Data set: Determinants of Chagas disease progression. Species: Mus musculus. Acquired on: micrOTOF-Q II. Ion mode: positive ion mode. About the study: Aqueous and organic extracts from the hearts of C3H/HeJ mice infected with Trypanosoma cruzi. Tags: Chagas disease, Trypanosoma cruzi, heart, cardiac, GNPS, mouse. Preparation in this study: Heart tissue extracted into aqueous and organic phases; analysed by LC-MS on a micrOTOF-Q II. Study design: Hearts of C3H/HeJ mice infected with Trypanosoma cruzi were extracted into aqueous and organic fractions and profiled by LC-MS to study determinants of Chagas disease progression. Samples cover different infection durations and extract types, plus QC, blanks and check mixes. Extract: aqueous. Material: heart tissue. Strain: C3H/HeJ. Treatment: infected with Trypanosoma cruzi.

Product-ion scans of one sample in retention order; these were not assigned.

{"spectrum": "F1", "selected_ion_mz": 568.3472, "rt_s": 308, "data": [[104.124, 213], [125.015, 216], [166.077, 32], [184.087, 1000], [185.088, 50], [258.120, 39], [385.280, 25], [550.331, 89], [551.333, 37], [568.343, 204]]}

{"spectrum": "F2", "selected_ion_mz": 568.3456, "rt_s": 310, "data": [[104.123, 221], [125.014, 180], [184.085, 1000], [185.087, 59], [258.116, 46], [385.275, 47], [507.247, 90], [550.328, 140], [551.330, 53], [568.339, 422]]}

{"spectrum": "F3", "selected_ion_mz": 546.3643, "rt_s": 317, "data": [[104.123, 36], [125.015, 170], [184.086, 1000], [185.092, 116], [221.022, 47], [304.669, 45], [526.331, 45], [544.338, 72]]}

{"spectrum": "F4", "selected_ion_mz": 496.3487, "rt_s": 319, "data": [[104.123, 229], [125.015, 168], [166.073, 20], [184.086, 1000], [185.089, 52], [258.119, 37], [313.280, 74], [478.331, 81], [479.335, 26]]}

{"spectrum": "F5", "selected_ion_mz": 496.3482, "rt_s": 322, "data": [[104.123, 183], [125.014, 147], [184.085, 1000], [185.087, 55], [258.117, 62], [313.279, 115], [314.282, 25], [419.255, 21], [478.329, 174], [479.331, 52]]}

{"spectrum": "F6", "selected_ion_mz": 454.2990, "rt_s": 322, "data": [[282.287, 111], [283.288, 34], [313.279, 1000], [314.282, 247], [315.288, 21]]}

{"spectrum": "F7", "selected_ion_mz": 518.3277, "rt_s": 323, "data": [[104.122, 51], [125.014, 163], [184.085, 1000], [185.089, 32], [313.279, 76], [459.248, 414], [460.253, 95], [461.257, 29]]}

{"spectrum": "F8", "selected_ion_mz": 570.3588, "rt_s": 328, "data": [[104.124, 251], [125.015, 166], [184.083, 1000], [185.087, 56], [241.221, 32], [258.114, 64], [344.915, 31], [552.348, 105], [553.340, 45], [570.356, 283]]}

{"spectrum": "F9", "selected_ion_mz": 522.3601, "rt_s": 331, "data": [[104.123, 209], [125.014, 151], [184.085, 1000], [185.088, 53], [258.119, 50], [339.294, 111], [340.297, 26], [504.345, 149], [505.347, 44], [522.355, 423]]}

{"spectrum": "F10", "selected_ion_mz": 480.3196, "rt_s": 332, "data": [[104.123, 112], [125.015, 176], [181.037, 44], [184.085, 221], [240.109, 84], [308.300, 123], [309.303, 35], [339.295, 1000], [340.297, 187], [341.300, 28]]}

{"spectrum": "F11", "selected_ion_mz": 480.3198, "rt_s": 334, "data": [[104.123, 68], [125.015, 96], [181.040, 32], [184.086, 125], [240.110, 60], [265.258, 49], [308.298, 145], [339.295, 1000], [340.299, 225], [341.310, 43]]}

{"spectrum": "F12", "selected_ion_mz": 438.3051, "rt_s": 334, "data": [[266.292, 1000], [267.297, 164], [284.301, 243], [285.306, 68], [364.266, 66], [420.283, 55], [421.301, 22], [438.299, 88]]}
